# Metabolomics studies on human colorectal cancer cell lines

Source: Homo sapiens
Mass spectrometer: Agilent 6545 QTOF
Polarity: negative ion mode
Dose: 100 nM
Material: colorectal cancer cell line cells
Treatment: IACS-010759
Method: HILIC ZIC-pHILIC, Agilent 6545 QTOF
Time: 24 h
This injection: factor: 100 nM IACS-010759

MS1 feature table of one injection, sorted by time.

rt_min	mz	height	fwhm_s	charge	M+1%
4.70	243.178	2.6e3	9	-	-
4.71	603.987	2.6e3	17	-	-
4.71	196.047	2.5e3	8	-	-
4.72	196.044	2.7e3	14	-	-
4.72	250.978	2.2e3	6	-	-
4.74	112.015	4.2e3	85	-	-
4.75	228.159	2.9e3	21	-	-
4.76	418.098	3.4e3	7	-	-
4.76	311.187	2.8e3	4	-	-
4.76	298.194	2.2e3	5	-	-
4.78	169.098	3.2e3	75	-	-
4.80	122.898	5.9e3	84	-	-
4.80	202.126	4.4e3	26	-	-
4.80	840.537	2.7e3	9	-	-
4.80	791.543	2.6e3	19	-	-
4.81	108.020	2.5e3	39	-	-
4.82	842.560	3.3e3	18	-	-
4.83	236.111	3.0e3	7	-	-
4.84	250.981	2.4e3	9	-	-
4.84	835.578	2.3e3	7	-	-
4.84	701.527	2.3e3	7	-	-
4.86	187.061	2.2e3	67	-	-
4.86	117.910	2.2e3	45	-	-
4.87	714.503	2.4e3	14	-	-
4.88	317.124	3.9e3	24	-	-
4.89	834.618	2.3e3	18	-	-
4.90	807.570	2.5e3	21	-	-
4.90	113.060	2.4e3	21	-	-
4.91	317.147	2.6e3	17	-	-
4.92	874.657	2.9e3	39	-	-
4.93	444.995	3.5e3	11	-	-
4.93	144.045	2.8e3	58	-	-
4.93	700.559	2.6e3	13	-	-
4.93	873.661	2.6e3	36	-	-
4.95	247.456	3.8e3	8	-	-
4.95	311.188	2.8e3	12	-	-
4.96	122.912	2.9e3	75	-	-
4.96	834.580	2.7e3	9	-	-
4.96	250.977	2.4e3	22	-	-
4.96	594.989	2.2e3	18	-	-
